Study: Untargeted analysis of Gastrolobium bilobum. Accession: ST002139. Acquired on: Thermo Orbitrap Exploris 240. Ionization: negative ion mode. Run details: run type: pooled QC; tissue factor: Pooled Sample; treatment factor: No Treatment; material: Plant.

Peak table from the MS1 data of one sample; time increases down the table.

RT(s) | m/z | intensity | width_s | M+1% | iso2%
125 | 96.780 | 6.6e4 | 1 | - | -
125 | 401.130 | 3.6e5 | 2 | - | -
125 | 189.940 | 1.0e5 | 3 | - | -
125 | 355.125 | 8.3e4 | 6 | - | -
125 | 441.034 | 7.6e4 | 2 | - | -
125 | 547.188 | 2.9e5 | 1 | - | -
125 | 305.013 | 1.1e5 | 2 | - | -
125 | 254.015 | 6.6e4 | 2 | - | -
126 | 327.031 | 2.0e5 | 2 | - | -
126 | 427.108 | 1.8e5 | 1 | - | -
126 | 376.110 | 1.8e5 | 1 | - | -
126 | 227.058 | 1.4e5 | 7 | - | -
126 | 290.981 | 6.0e4 | 3 | - | -
126 | 367.906 | 4.7e4 | 2 | - | -
126 | 359.120 | 2.7e5 | 2 | - | -
126 | 313.114 | 2.2e5 | 1 | - | -
126 | 225.062 | 8.3e4 | 2 | - | -
126 | 399.972 | 7.2e4 | 1 | - | -
126 | 319.065 | 3.3e4 | 1 | - | -
126 | 213.049 | 3.3e5 | 1 | - | -
126 | 371.119 | 2.4e5 | 3 | - | -
126 | 191.067 | 1.6e5 | 1 | - | -
126 | 281.037 | 1.1e5 | 1 | - | -
126 | 297.083 | 6.0e4 | 4 | - | -
126 | 448.031 | 5.8e4 | 4 | - | -
126 | 359.107 | 1.7e5 | 2 | - | -
126 | 289.018 | 6.4e4 | 2 | - | -
127 | 347.060 | 2.9e5 | 2 | 17 | -
127 | 290.952 | 1.0e5 | 3 | - | -
127 | 217.992 | 6.2e4 | 2 | - | -
127 | 365.072 | 6.1e4 | 2 | - | -
127 | 192.054 | 5.2e4 | 7 | - | -
127 | 118.051 | 4.9e4 | 4 | - | -
127 | 391.871 | 4.6e4 | 2 | - | -
127 | 172.023 | 2.3e5 | 1 | - | -
127 | 318.081 | 2.3e5 | 1 | - | -
127 | 288.955 | 1.7e5 | 3 | - | -
127 | 222.984 | 4.7e4 | 2 | - | -
127 | 142.945 | 3.2e4 | 2 | - | -
127 | 357.104 | 3.8e5 | 2 | - | -
127 | 355.046 | 2.0e5 | 2 | - | -
127 | 311.022 | 1.6e5 | 1 | - | -
127 | 236.078 | 1.4e5 | 1 | - | -
127 | 327.093 | 1.4e5 | 2 | - | -
127 | 389.093 | 1.2e5 | 1 | - | -
127 | 231.947 | 7.8e4 | 2 | - | -
127 | 331.051 | 5.3e4 | 1 | - | -
127 | 119.035 | 4.1e4 | 2 | - | -
128 | 243.035 | 3.2e5 | 2 | - | -
128 | 232.910 | 1.1e5 | 2 | - | -
128 | 228.987 | 6.0e4 | 2 | - | -
128 | 165.036 | 4.5e4 | 3 | - | -
128 | 367.074 | 3.4e5 | 1 | - | -
128 | 549.138 | 3.1e5 | 1 | - | -
128 | 309.069 | 2.8e5 | 1 | - | -
128 | 173.009 | 1.7e5 | 2 | - | -
128 | 317.010 | 1.4e5 | 2 | - | -
128 | 301.948 | 1.3e5 | 2 | - | -
128 | 425.076 | 1.3e5 | 1 | - | -
128 | 230.913 | 1.3e5 | 2 | - | -
128 | 158.021 | 8.8e4 | 1 | - | -
128 | 234.832 | 4.3e4 | 15 | - | -
128 | 89.036 | 3.4e5 | 1 | - | -
128 | 438.112 | 3.2e5 | 1 | 46 | -
128 | 209.030 | 2.0e5 | 2 | - | -
128 | 307.101 | 1.7e5 | 1 | - | -
128 | 193.035 | 9.1e4 | 2 | - | -
128 | 230.971 | 6.8e4 | 2 | - | -
128 | 239.056 | 6.4e4 | 3 | - | -
128 | 115.004 | 3.7e5 | 2 | - | -
128 | 113.036 | 2.5e5 | 1 | - | -
128 | 129.019 | 2.4e5 | 2 | - | -
128 | 397.070 | 1.2e5 | 1 | - | -
128 | 223.061 | 6.7e4 | 5 | - | -
128 | 85.030 | 5.1e4 | 3 | - | -
128 | 317.980 | 5.1e4 | 1 | - | -
129 | 203.082 | 1.8e5 | 9 | - | -
129 | 363.024 | 1.6e5 | 1 | - | -
129 | 170.057 | 1.3e5 | 6 | - | -
129 | 301.056 | 1.1e5 | 1 | - | -
129 | 227.055 | 1.0e5 | 2 | - | -
129 | 473.162 | 8.6e4 | 1 | - | -
129 | 71.014 | 5.1e4 | 3 | - | -
129 | 90.994 | 4.3e4 | 7 | - | -
129 | 92.010 | 3.7e4 | 3 | - | -
129 | 271.974 | 4.1e5 | 2 | - | -
129 | 353.069 | 3.8e5 | 1 | - | -
129 | 345.092 | 3.7e5 | 1 | - | -
129 | 267.021 | 1.7e5 | 1 | - | -
129 | 166.044 | 1.3e5 | 6 | - | -
129 | 287.050 | 1.1e5 | 1 | - | -
129 | 216.024 | 1.1e5 | 1 | - | -
129 | 413.078 | 7.9e4 | 1 | - | -
129 | 194.989 | 3.2e4 | 7 | - | -
129 | 347.060 | 2.4e5 | 1 | - | -
129 | 217.992 | 9.0e4 | 5 | - | -
129 | 332.986 | 8.1e4 | 5 | - | -
129 | 289.017 | 5.9e4 | 4 | - | -
130 | 300.081 | 1.8e5 | 2 | - | -
130 | 322.064 | 1.1e5 | 1 | - | -
130 | 344.979 | 5.7e4 | 7 | - | -
130 | 337.063 | 3.5e5 | 1 | - | -
130 | 128.035 | 3.0e5 | 1 | - | -
130 | 360.091 | 2.8e5 | 1 | - | -
130 | 180.981 | 2.0e5 | 1 | - | -
130 | 286.974 | 1.9e5 | 1 | - | -
130 | 227.937 | 1.3e5 | 2 | - | -
130 | 174.088 | 1.2e5 | 1 | - | -
130 | 431.092 | 1.2e5 | 2 | - | -
130 | 302.050 | 1.2e5 | 1 | - | -
130 | 266.071 | 7.4e4 | 1 | - | -
130 | 72.993 | 4.5e4 | 4 | - | -
130 | 382.073 | 3.9e4 | 1 | - | -
130 | 214.033 | 3.6e5 | 2 | - | -
130 | 236.015 | 2.4e5 | 2 | - | -
130 | 237.062 | 2.4e5 | 4 | - | -
130 | 273.942 | 1.2e5 | 1 | - | -
130 | 311.110 | 1.2e5 | 2 | - | -
130 | 231.023 | 1.0e5 | 2 | - | -
130 | 231.917 | 8.5e4 | 2 | - | -
130 | 135.021 | 6.5e4 | 3 | - | -
130 | 245.971 | 6.2e4 | 1 | - | -
130 | 453.074 | 5.6e4 | 2 | - | -
130 | 313.958 | 5.0e4 | 2 | - | -
130 | 329.990 | 3.8e4 | 2 | - | -
130 | 242.052 | 2.8e5 | 1 | - | -
130 | 299.919 | 2.6e5 | 7 | - | -
130 | 191.045 | 2.2e5 | 3 | - | -
130 | 217.030 | 1.6e5 | 2 | - | -
130 | 163.025 | 5.5e4 | 3 | - | -
130 | 82.972 | 4.7e4 | 10 | - | -
130 | 189.040 | 4.1e4 | 4 | - | -
130 | 202.073 | 3.3e4 | 4 | - | -
130 | 142.944 | 3.0e4 | 1 | - | -
131 | 293.049 | 2.3e5 | 1 | - | -
131 | 304.003 | 7.1e4 | 1 | - | -
131 | 383.085 | 2.6e5 | 4 | 16 | -
131 | 290.952 | 1.1e5 | 5 | - | -
131 | 222.984 | 7.8e4 | 2 | - | -
131 | 128.960 | 6.5e4 | 10 | - | -
131 | 212.979 | 6.0e4 | 4 | - | -
131 | 201.002 | 5.5e4 | 5 | - | -
131 | 367.906 | 4.7e4 | 5 | - | -
131 | 117.019 | 3.0e4 | 3 | - | -
131 | 136.863 | 2.4e5 | 5 | - | -
131 | 260.047 | 7.0e4 | 5 | - | -
131 | 399.971 | 5.9e4 | 1 | - | -
131 | 249.015 | 4.7e4 | 2 | - | -
131 | 99.009 | 4.7e4 | 7 | - | -
131 | 365.072 | 4.1e4 | 5 | - | -
131 | 461.151 | 2.8e5 | 1 | - | -
131 | 332.084 | 1.0e5 | 1 | - | -
131 | 269.088 | 9.2e4 | 2 | - | -
131 | 395.019 | 4.6e4 | 2 | - | -
131 | 365.022 | 4.4e4 | 1 | - | -
131 | 197.963 | 4.1e4 | 1 | - | -
131 | 289.040 | 4.0e4 | 2 | - | -
131 | 210.983 | 3.8e4 | 2 | - | -
132 | 387.114 | 2.7e5 | 2 | 24 | -
132 | 533.173 | 1.9e5 | 2 | 29 | -
132 | 377.085 | 7.8e4 | 2 | - | -
132 | 273.979 | 7.0e4 | 6 | - | -
132 | 455.102 | 5.7e4 | 2 | - | -
132 | 276.043 | 3.5e4 | 1 | - | -
132 | 404.105 | 1.4e5 | 2 | - | -
132 | 171.006 | 1.2e5 | 2 | - | -
132 | 91.011 | 6.5e4 | 2 | - | -
132 | 379.086 | 6.3e4 | 4 | - | -
132 | 398.032 | 5.9e4 | 3 | - | -
132 | 544.090 | 3.0e4 | 2 | - | -
132 | 401.130 | 1.9e5 | 1 | - | -
132 | 547.188 | 1.3e5 | 1 | - | -
132 | 98.907 | 6.7e4 | 5 | - | -
132 | 418.120 | 6.5e4 | 1 | - | -
132 | 290.981 | 6.1e4 | 6 | - | -
132 | 189.940 | 3.3e4 | 2 | - | -
133 | 288.955 | 1.5e5 | 6 | - | -
133 | 352.026 | 7.7e4 | 2 | - | -
133 | 420.014 | 4.8e4 | 3 | - | -
133 | 195.045 | 3.4e4 | 4 | - | -
133 | 476.102 | 9.9e4 | 3 | - | -
133 | 175.942 | 3.8e4 | 2 | - | -
133 | 129.936 | 3.3e4 | 2 | - | -
133 | 525.121 | 4.8e5 | 1 | - | -
133 | 454.120 | 4.5e5 | 1 | 16 | -
133 | 325.078 | 2.6e5 | 1 | - | -
133 | 158.046 | 2.3e5 | 2 | - | -
133 | 390.870 | 2.1e5 | 5 | - | -
133 | 202.036 | 1.9e5 | 2 | - | -
133 | 396.079 | 1.8e5 | 1 | - | -
133 | 547.103 | 1.7e5 | 1 | 23 | -
133 | 248.922 | 1.0e5 | 2 | - | -
133 | 361.982 | 9.4e4 | 2 | - | -
133 | 218.067 | 8.8e4 | 1 | - | -
133 | 356.979 | 8.2e4 | 1 | - | -
133 | 418.060 | 6.5e4 | 3 | - | -
133 | 292.006 | 5.7e4 | 3 | - | -
133 | 429.969 | 5.4e4 | 2 | - | -
133 | 138.860 | 4.8e4 | 5 | - | -
133 | 192.023 | 4.2e4 | 2 | - | -
